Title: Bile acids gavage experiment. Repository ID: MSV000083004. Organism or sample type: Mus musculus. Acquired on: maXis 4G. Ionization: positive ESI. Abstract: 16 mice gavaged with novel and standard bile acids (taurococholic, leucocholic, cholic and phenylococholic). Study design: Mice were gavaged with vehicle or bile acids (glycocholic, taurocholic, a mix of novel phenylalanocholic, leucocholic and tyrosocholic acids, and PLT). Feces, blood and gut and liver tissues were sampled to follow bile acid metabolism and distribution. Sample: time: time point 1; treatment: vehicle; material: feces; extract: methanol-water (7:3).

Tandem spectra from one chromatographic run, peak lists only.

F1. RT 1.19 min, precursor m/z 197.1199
103.0584:10, 105.0639:6, 112.0413:7,
120.0835:11, 124.0772:6, 130.1036:6,
137.0742:7, 138.9520:8, 139.0637:6,
149.1075:9, 151.0404:10, 152.9959:6,
156.9635:11, 158.9740:6, 166.0756:6,
170.0857:6, 173.0431:6, 174.9745:100,
175.9812:6, 176.9837:17, 188.9742:12,
192.9845:36

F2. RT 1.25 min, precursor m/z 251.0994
100.9581:6, 118.0658:6, 134.0592:7,
146.0767:6, 147.0740:8, 153.1076:12,
158.0999:6, 161.0795:5, 162.1207:5,
174.9861:9, 180.9195:12, 187.0440:6,
188.9741:12, 198.9279:30, 201.1261:6,
204.9220:6, 205.0984:6, 211.0928:7,
213.1120:6, 216.9393:19, 222.0631:6,
234.9515:100

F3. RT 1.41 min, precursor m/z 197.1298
91.0597:9, 95.0896:6, 96.0482:14,
103.0179:6, 103.0564:10, 109.0762:8,
111.0830:6, 116.9305:6, 120.9600:6,
134.9439:7, 136.0402:6, 138.9544:35,
142.9578:6, 156.9631:13, 168.0223:6,
168.1100:6, 170.9684:14, 174.9758:100,
176.9779:6, 188.9759:18, 192.9848:16,
194.9921:18

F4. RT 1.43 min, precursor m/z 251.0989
99.0862:8, 103.0601:6, 106.0710:5,
117.0570:6, 125.0777:7, 136.9474:5,
150.0678:5, 151.0504:7, 155.9164:6,
163.0642:5, 170.9711:5, 180.9446:7,
183.0248:5, 184.0651:7, 184.9825:7,
189.1451:6, 198.9331:34, 216.9436:12,
232.0851:5, 234.9495:100, 235.9615:6,
236.9536:6

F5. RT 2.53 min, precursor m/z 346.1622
84.0860:11, 86.0417:11, 110.0756:5,
114.0808:6, 125.0782:5, 129.1075:5,
130.0895:5, 134.1005:6, 155.0839:6,
185.0854:11, 186.0936:17, 211.1116:8,
234.1233:6, 238.0785:6, 246.1112:15,
284.1273:12, 285.0987:10, 285.1349:78,
286.1407:15, 327.1723:7, 329.1264:5,
346.1622:100

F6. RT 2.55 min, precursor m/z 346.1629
86.0354:11, 116.0807:5, 132.0471:7,
141.0709:5, 148.1167:7, 166.0718:13,
168.0827:25, 184.0777:41, 185.0844:21,
186.0928:32, 187.0949:6, 198.0927:20,
233.0829:6, 246.1107:13, 247.1161:7,
256.1408:10, 260.1016:7, 268.1281:5,
284.1260:66, 285.1353:100, 286.1399:30,
287.1490:5

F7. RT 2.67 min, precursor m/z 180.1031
77.0486:6, 91.0572:19, 93.0773:7,
95.0544:6, 103.0362:7, 103.0583:100,
105.0386:32, 107.0524:6, 108.0446:6,
116.9333:6, 120.0840:26, 122.9561:6,
128.0706:6, 134.1019:6, 135.0509:7,
142.0609:6, 147.0612:6, 153.0495:7,
174.9898:8

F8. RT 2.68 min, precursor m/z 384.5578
110.0765:11, 114.0427:8, 136.0650:100,
147.1158:9, 154.0496:7, 156.0796:12,
162.0783:9, 166.0807:9, 197.1312:12,
202.1193:8, 213.1177:9, 237.9613:9,
244.1071:10, 257.0078:17, 260.0880:8,
261.1223:8, 275.0240:9, 323.0995:8,
336.9734:14, 341.1727:7, 367.2054:7,
379.0393:29

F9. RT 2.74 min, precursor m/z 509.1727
110.0725:12, 127.0414:10, 136.0845:11,
144.0847:18, 170.0627:100, 171.0646:25,
186.0948:19, 187.1028:11, 196.0697:10,
197.0831:22, 210.0929:23, 214.0881:79,
215.0912:14, 216.0923:11, 228.0466:13,
238.0882:35, 256.0958:24, 285.1171:11,
311.1034:12, 313.1208:10, 331.1250:14,
382.1248:10

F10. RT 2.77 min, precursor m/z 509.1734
130.0701:13, 144.0813:24, 146.0625:13,
158.0604:13, 162.0565:23, 167.0831:14,
168.0832:21, 170.0624:78, 181.0953:14,
184.0732:16, 186.0949:36, 196.0762:12,
197.0842:22, 208.0622:13, 210.0921:57,
214.0868:100, 226.0799:12, 238.0932:14,
256.0964:38, 265.0933:12, 269.0896:12,
270.0749:17

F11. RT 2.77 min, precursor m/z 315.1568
84.0866:10, 86.1035:4, 94.0712:4,
106.0691:5, 110.0735:8, 129.1083:5,
130.0688:4, 130.0917:4, 132.0820:5,
134.0995:100, 135.1021:14, 136.0802:6,
144.0444:5, 147.0450:4, 153.1397:4,
154.1251:3, 155.1154:5, 162.0576:8,
184.0780:3, 185.0919:4, 238.0379:4,
285.1324:4

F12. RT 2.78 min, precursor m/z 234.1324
84.0862:9, 98.0329:13, 107.0563:11,
109.0794:9, 116.0528:8, 134.0642:16,
134.0997:6, 134.9737:5, 141.0716:6,
144.0454:7, 146.0684:9, 147.1156:6,
159.0457:5, 162.0555:100, 188.0788:5,
200.0051:20, 202.0189:6, 203.0049:7,
218.1358:6, 221.0402:6, 228.0184:10,
229.0523:8

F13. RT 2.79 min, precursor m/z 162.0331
89.0440:35, 107.0519:12, 109.0122:3,
116.0533:100, 117.0560:13, 118.0412:4,
133.0550:20, 134.0624:34, 135.0656:7,
143.0384:6, 144.0468:47, 145.0496:5,
146.0609:6, 154.0484:4

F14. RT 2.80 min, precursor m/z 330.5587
134.0647:5, 162.0562:100, 163.0597:9,
164.0725:5, 202.0157:5, 208.0609:39,
209.0661:4, 220.0292:6, 228.0578:3,
236.0221:5, 238.0389:12, 243.1314:4,
246.0065:16, 254.0332:12, 256.0494:16,
264.0172:16, 282.0275:62, 283.0306:8,
300.0381:31

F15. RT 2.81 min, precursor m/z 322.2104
86.1020:3, 109.0814:4, 149.1121:3,
150.1164:4, 151.1252:100, 152.1265:7,
162.0556:12, 163.1248:5, 164.1368:4,
177.1412:4, 191.1539:4, 219.1858:6,
234.1969:9, 235.1806:29, 236.1822:6,
236.2140:4, 276.2082:10, 278.2198:35,
279.2220:6, 280.2018:13, 281.2040:4,
322.2117:27

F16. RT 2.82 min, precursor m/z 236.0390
107.0551:4, 116.0522:11, 134.0627:20,
144.0456:10, 148.0398:4, 162.0571:100,
163.0627:10, 164.0645:4, 174.0311:3,
184.0084:3, 202.0182:7, 208.0086:6,
210.0467:14, 218.0123:3, 220.0313:14,
221.0291:3, 226.0318:5, 228.0511:13

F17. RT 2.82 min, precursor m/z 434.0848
162.0568:35, 163.0594:4, 190.0510:13,
208.0612:22, 209.0640:3, 230.0422:100,
264.0178:3, 282.0277:20, 300.0387:4

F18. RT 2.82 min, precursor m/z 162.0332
89.0438:35, 90.0479:5, 106.0692:9,
107.0536:17, 116.0533:100, 117.0583:18,
133.0554:7, 134.0630:50, 135.0638:5,
144.0476:56, 145.0528:9

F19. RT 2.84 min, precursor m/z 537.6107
162.0570:48, 163.0604:6, 190.0506:41,
191.0526:5, 208.0611:100, 209.0644:11,
282.0279:14, 300.0405:4, 453.0583:85,
454.0628:20, 455.0620:4, 471.0684:31,
472.0732:8

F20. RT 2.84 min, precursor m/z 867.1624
208.0612:8, 453.0584:100, 454.0618:22,
455.0615:4, 471.0691:39, 472.0729:10

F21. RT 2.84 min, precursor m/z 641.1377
162.0570:16, 190.0511:23, 208.0609:100,
209.0644:11, 230.0419:14, 331.0594:4,
453.0582:67, 454.0621:16, 455.0643:3,
471.0686:26, 472.0739:5

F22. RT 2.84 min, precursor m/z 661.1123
162.0556:7, 190.0517:3, 208.0606:15,
246.0025:5, 264.0195:14, 282.0290:77,
283.0307:10, 300.0367:14, 301.0426:3,
453.0586:100, 454.0614:23, 455.0634:5,
471.0680:36, 472.0745:9

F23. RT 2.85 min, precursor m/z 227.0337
116.0529:10, 134.0619:19, 144.0477:26,
148.0415:5, 162.0565:100, 163.0612:8,
174.0225:6, 184.0066:4, 192.0378:9,
200.0032:3, 202.0185:7, 208.0287:5,
210.0451:15, 220.0278:12

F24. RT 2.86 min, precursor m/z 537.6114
162.0568:46, 163.0598:4, 190.0510:40,
191.0562:3, 208.0610:100, 209.0652:12,
282.0260:10, 453.0588:74, 454.0609:17,
455.0600:4, 471.0696:26, 472.0726:6

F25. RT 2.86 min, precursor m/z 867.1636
208.0604:13, 453.0579:100, 454.0617:20,
455.0612:6, 471.0682:42, 472.0724:8

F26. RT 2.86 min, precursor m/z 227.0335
106.0679:4, 110.0638:4, 116.0519:20,
130.0716:3, 134.0647:17, 136.0801:8,
144.0470:22, 149.0472:3, 162.0571:100,
163.0579:21, 174.0249:6, 174.9840:3,
184.0064:3, 190.0242:5, 192.0323:7,
202.0171:9, 208.0362:5, 209.0368:4,
210.0438:18, 218.0140:4, 220.0304:12,
225.0168:4

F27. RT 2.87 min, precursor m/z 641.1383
162.0574:21, 190.0532:13, 208.0601:100,
209.0662:10, 230.0443:17, 437.0857:6,
438.0807:3, 453.0595:40, 454.0202:3,
454.0608:9, 457.0544:4, 471.0699:20

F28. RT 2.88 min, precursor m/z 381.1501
80.0534:7, 84.0841:10, 86.0415:11,
110.0735:15, 116.0749:10, 123.0473:9,
130.0580:10, 133.1004:8, 136.0823:18,
150.0547:9, 150.0941:8, 162.0574:9,
175.1237:12, 176.0719:11, 188.0698:10,
195.0317:8, 203.0805:8, 232.1080:11,
234.1231:100, 235.1255:14, 260.1022:19,
282.0317:7

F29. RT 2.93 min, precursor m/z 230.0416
115.0583:15, 116.0646:4, 117.0604:4,
118.0691:8, 129.0689:6, 130.0689:33,
131.0721:8, 132.0853:6, 141.0693:4,
142.0681:4, 143.0754:100, 144.0802:18,
146.0636:6, 154.0676:8, 156.0829:22,
157.0905:13, 158.0982:48, 159.0991:4,
167.0752:18, 168.0822:41, 169.0867:6,
212.0377:5

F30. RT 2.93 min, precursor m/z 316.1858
85.0335:6, 102.0950:5, 109.0659:6,
110.0750:8, 116.0765:5, 130.0889:8,
132.0464:4, 137.0641:15, 159.1134:6,
173.1288:6, 175.1203:6, 176.0687:4,
178.0643:4, 211.0947:6, 231.0756:17,
233.0902:5, 233.1423:13, 243.1345:4,
259.1194:45, 277.1287:100, 284.1129:18,
302.1238:40

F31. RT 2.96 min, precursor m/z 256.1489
84.0862:4, 94.0699:4, 96.0861:8,
105.0723:5, 108.0856:5, 110.0733:6,
110.0995:5, 112.1159:7, 120.0861:4,
122.1009:8, 192.1501:5, 199.0740:7,
218.1572:6, 220.1705:60, 225.0551:18,
225.0925:7, 227.0710:7, 238.1472:6,
238.1801:100, 239.1872:13, 251.0672:8,
254.0768:9

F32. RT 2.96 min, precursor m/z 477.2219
84.0889:14, 100.0790:18, 130.0906:9,
136.0761:12, 140.0902:16, 145.0309:41,
148.1077:9, 157.1005:10, 162.0582:31,
173.1318:9, 175.1239:9, 177.0562:100,
178.0603:23, 179.0906:14, 200.0942:9,
200.1431:13, 208.0613:10, 220.1397:9,
222.0867:9, 251.1140:16, 288.1643:10,
354.1344:9

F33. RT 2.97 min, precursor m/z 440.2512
84.0871:8, 107.0540:18, 112.1152:8,
121.0327:10, 147.0471:8, 177.0573:11,
203.1189:8, 204.0775:6, 204.0985:9,
204.1254:8, 225.0954:7, 246.1124:44,
247.1253:8, 253.0885:34, 254.0861:6,
352.1531:100, 353.1563:24, 369.1783:43,
370.1838:14, 423.2227:37, 424.2290:12,
440.2571:40

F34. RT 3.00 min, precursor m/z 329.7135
86.1030:22, 104.0538:10, 105.0606:22,
110.0753:9, 120.0833:36, 130.0926:8,
132.0469:100, 133.0538:15, 137.0494:12,
155.1193:13, 157.1378:8, 173.1319:16,
175.1191:27, 187.1486:10, 215.1397:9,
216.1151:16, 240.1335:19, 244.1055:62,
245.1094:13, 271.1739:16, 288.2102:9,
295.0648:10

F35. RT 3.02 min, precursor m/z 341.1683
84.0869:24, 98.1016:11, 108.0474:100,
109.0530:11, 110.0749:28, 120.0481:12,
120.0844:15, 122.0638:44, 124.0428:14,
126.0563:24, 130.0890:11, 136.0761:16,
137.0616:13, 138.0572:82, 144.1052:12,
148.0399:17, 158.0658:12, 162.0608:15,
166.0509:38, 251.1335:12, 256.0547:11,
297.1423:12

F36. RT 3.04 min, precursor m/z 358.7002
120.0844:13, 129.1071:11, 130.0910:12,
136.0771:7, 139.0887:6, 147.1128:16,
175.1243:7, 181.0966:6, 215.1398:8,
216.1178:9, 216.1411:6, 217.1349:43,
218.1385:10, 226.1547:10, 227.1022:8,
243.1350:7, 244.1654:100, 245.1278:26,
245.1709:6, 249.1302:6, 275.2061:5,
355.1919:15

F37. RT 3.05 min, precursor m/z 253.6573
93.0722:4, 103.0593:18, 108.0851:4,
110.0772:5, 112.0921:7, 115.0885:5,
120.0856:100, 124.1159:6, 156.1149:7,
157.1367:9, 158.0991:7, 158.1443:5,
159.0840:5, 175.1194:16, 176.0678:7,
210.0569:6, 215.0889:5, 220.1684:8,
225.0555:5, 234.9499:9, 235.0170:4,
238.1797:7

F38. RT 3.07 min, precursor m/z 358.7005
110.0748:12, 116.0751:10, 120.0844:21,
129.1044:20, 130.0851:13, 147.1170:29,
175.1145:12, 181.0967:15, 192.0647:10,
197.1301:14, 214.1596:10, 217.1340:61,
226.1568:13, 227.0970:9, 227.1239:12,
244.1659:100, 245.1284:28, 246.1284:14,
249.1259:14, 265.1018:11, 355.2011:32,
356.1985:13

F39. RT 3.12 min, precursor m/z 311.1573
81.0404:4, 84.0891:6, 96.0505:11,
107.0535:7, 107.0934:3, 108.0488:10,
110.0769:4, 118.0677:5, 126.0553:4,
130.0672:3, 136.0426:100, 137.0424:5,
146.0607:9, 147.0711:3, 149.1111:4,
181.0386:4, 267.1242:3

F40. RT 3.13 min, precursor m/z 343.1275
86.1028:3, 130.0687:5, 146.0585:7,
149.0984:3, 155.1165:7, 162.0564:10,
166.0538:3, 183.1490:4, 184.0382:8,
213.0690:41, 215.0593:4, 239.1395:5,
241.0641:6, 266.0311:4, 267.1254:4,
269.0602:9, 295.1131:4, 301.1190:4,
309.1459:4, 325.1201:10, 326.1245:3,
343.1282:100

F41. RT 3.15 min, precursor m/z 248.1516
84.0880:6, 91.0587:7, 103.0563:9,
104.0664:6, 107.0542:10, 112.1147:23,
113.0754:10, 119.0524:12, 120.0604:5,
131.0518:14, 132.0526:5, 155.1211:66,
156.1205:5, 163.0413:7, 179.0832:7,
182.0732:12, 197.0985:7, 207.0845:7,
210.0676:19, 225.0911:100, 226.0937:19,
238.0392:8

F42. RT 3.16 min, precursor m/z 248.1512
84.0867:9, 91.0579:7, 103.0600:5,
105.0381:6, 107.0549:13, 110.1000:7,
112.1167:28, 113.0755:16, 119.0520:11,
120.0581:7, 131.0521:8, 155.1199:50,
156.1207:6, 178.0793:7, 179.0823:7,
184.1456:5, 197.0955:5, 207.0806:6,
210.0670:20, 211.0738:13, 225.0905:100,
226.0934:20

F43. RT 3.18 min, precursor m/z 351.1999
84.0825:10, 85.0313:11, 91.0583:9,
116.0500:8, 122.0784:8, 123.0579:41,
136.0817:9, 142.0894:11, 146.0630:35,
158.0816:9, 162.0571:100, 170.0569:7,
180.0804:17, 192.0851:9, 195.0944:9,
208.0774:17, 230.0123:10, 238.0396:9,
250.1518:7, 266.0408:11, 267.0984:9,
284.0464:9

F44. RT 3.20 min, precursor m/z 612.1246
146.0624:5, 192.0654:3, 230.0120:9,
248.0228:17, 266.0332:90, 267.0357:11,
284.0436:14, 421.0691:100, 422.0715:20,
423.0721:4, 439.0790:32, 440.0854:8

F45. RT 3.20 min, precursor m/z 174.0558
77.0408:8, 89.0413:5, 91.0585:36,
102.0386:7, 103.0603:7, 104.0524:51,
105.0398:4, 105.0552:4, 117.0637:19,
118.0637:8, 119.0290:5, 119.0536:12,
127.0441:10, 128.0534:100, 129.0521:50,
130.0400:6, 132.0459:37, 133.0577:7,
146.0639:36, 146.0994:4, 147.0620:8

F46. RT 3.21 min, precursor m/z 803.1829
266.0279:4, 421.0679:100, 422.0711:22,
423.0663:4, 439.0798:34, 440.0810:9

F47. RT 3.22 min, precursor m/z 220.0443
95.0591:4, 115.0605:7, 116.0529:4,
118.0571:5, 121.0312:4, 128.0513:34,
129.0577:5, 132.0502:11, 144.0509:5,
144.0863:5, 146.0612:100, 147.0639:12,
149.0157:5, 157.1124:5, 162.0632:5,
174.0582:4, 178.1235:4, 179.0037:7,
184.0065:17, 194.0898:4, 202.0175:8,
211.0359:5

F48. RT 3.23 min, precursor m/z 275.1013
91.0581:9, 107.0502:10, 115.0584:9,
118.0706:11, 121.0748:9, 128.0630:24,
129.0730:29, 130.0695:19, 142.0699:16,
154.0661:11, 156.0832:47, 167.0760:11,
168.0852:30, 184.0077:10, 184.0769:100,
186.0226:11, 198.0605:9, 202.0148:11,
209.1072:12, 220.0279:25, 234.9515:19,
238.0394:46

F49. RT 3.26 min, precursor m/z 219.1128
83.0766:6, 93.0569:7, 103.0594:10,
115.0589:30, 116.0533:20, 117.0615:50,
118.0614:9, 128.0569:7, 130.0669:45,
132.0832:60, 133.0860:10, 138.0258:6,
142.0675:31, 143.0756:71, 144.0465:100,
145.0556:62, 146.0567:11, 159.0901:9,
160.0779:50, 161.0806:8, 170.0638:21,
184.0092:8

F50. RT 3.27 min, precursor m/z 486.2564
107.0542:11, 127.0422:4, 133.1037:4,
141.1072:4, 151.0697:5, 158.0880:5,
169.1302:6, 187.1290:4, 197.1293:6,
205.1335:20, 206.1180:100, 207.1214:16,
215.1110:4, 220.1292:10, 223.1440:11,
235.1443:6, 254.0406:4, 276.2045:7,
277.1910:15, 294.2162:8, 327.1336:4,
442.2711:11

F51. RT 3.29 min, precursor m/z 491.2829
86.1020:19, 101.0749:21, 119.0546:14,
123.0488:13, 128.0730:15, 129.0677:13,
129.1075:22, 137.0610:21, 155.1198:45,
164.0726:13, 175.1203:17, 177.0547:19,
185.1682:29, 197.1328:14, 215.1419:14,
221.1249:14, 222.1134:24, 236.1256:39,
259.0966:15, 265.0848:88, 279.1314:100,
303.1094:13

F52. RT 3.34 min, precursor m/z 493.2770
98.1026:7, 100.0813:7, 119.0530:12,
120.0590:8, 155.1187:37, 169.1326:7,
199.1814:9, 212.1755:16, 214.1931:16,
226.1215:10, 229.2012:18, 251.0707:26,
252.0681:6, 265.0856:100, 266.0887:16,
322.1450:10, 348.1638:6, 419.1957:7,
450.2347:11, 464.2523:9, 476.2589:6,
493.2769:74

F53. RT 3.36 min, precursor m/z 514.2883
147.1149:10, 175.1201:10, 201.1239:9,
206.1192:41, 211.1357:21, 217.1382:9,
251.1428:10, 269.1736:10, 275.1395:11,
277.1910:92, 278.1364:28, 278.1948:20,
294.2156:81, 295.2210:16, 348.2264:18,
366.2336:13, 386.2081:8, 496.2834:41,
497.2748:23, 511.2059:11, 512.2111:8,
514.2877:100

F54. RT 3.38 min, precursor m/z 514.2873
107.0518:18, 110.0764:21, 120.0838:18,
136.0801:17, 154.0920:8, 157.1316:8,
206.1171:100, 207.1214:16, 229.1578:10,
230.1566:9, 233.0850:10, 243.1335:9,
259.1649:10, 260.1307:16, 277.1591:9,
277.1931:25, 278.1362:26, 278.1950:10,
281.0908:10, 294.2157:22, 496.2731:9,
514.2927:9

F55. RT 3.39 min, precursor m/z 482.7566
86.1019:14, 116.0722:5, 136.0782:12,
147.1152:5, 156.0787:6, 175.1189:9,
187.1449:100, 188.1510:6, 199.1784:4,
211.1482:7, 215.1381:30, 216.1457:4,
239.1401:7, 250.1157:10, 251.1207:10,
252.1313:6, 253.1399:5, 257.1465:5,
269.1572:4, 310.2074:5, 321.1537:4,
425.2138:20

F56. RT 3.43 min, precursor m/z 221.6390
79.0615:4, 100.0793:10, 107.0533:100,
108.0600:11, 121.0718:8, 150.0662:4,
174.9908:3, 206.1202:28, 207.1222:4,
211.0579:4, 213.0841:3

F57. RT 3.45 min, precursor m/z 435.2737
86.1045:8, 116.0765:5, 155.0822:11,
156.0853:5, 173.1308:5, 186.1284:7,
187.1462:100, 188.1459:6, 197.1297:7,
204.1367:20, 211.1510:5, 215.1397:44,
216.1430:7, 225.1584:16, 226.1188:36,
244.0627:5, 262.1428:5, 311.2064:13,
317.2223:11, 329.2121:8, 339.1991:8,
387.0686:5

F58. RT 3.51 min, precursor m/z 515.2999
97.0329:15, 100.0790:15, 107.0538:14,
116.0770:13, 129.1062:14, 142.1289:13,
144.1052:38, 146.0830:95, 147.1155:22,
169.1359:13, 173.1296:16, 201.0859:12,
205.1322:21, 206.1180:58, 207.1158:35,
209.1280:12, 229.1539:19, 239.1734:30,
259.1638:100, 267.1711:19, 278.1982:15,
287.1551:40

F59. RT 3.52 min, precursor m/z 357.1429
84.0871:9, 86.1030:18, 91.0588:12,
107.0536:27, 110.0756:11, 120.0838:37,
126.1325:11, 133.0679:14, 140.0764:11,
142.0647:10, 146.0596:10, 175.0868:11,
175.1208:10, 191.0548:11, 196.1111:9,
227.0557:11, 227.0838:70, 237.0680:12,
267.0886:9, 283.0728:9, 301.1113:9,
357.1427:100

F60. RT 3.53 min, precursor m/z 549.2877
86.1002:11, 96.0493:8, 102.0591:6,
116.0757:31, 117.0763:6, 120.0835:34,
136.0791:12, 146.0857:23, 147.1156:8,
155.0836:7, 156.0772:8, 177.0557:7,
197.1236:7, 201.1220:8, 215.1344:8,
223.1440:100, 224.1473:19, 251.1391:49,
259.1665:18, 263.1365:34, 287.1662:6,
315.1300:7
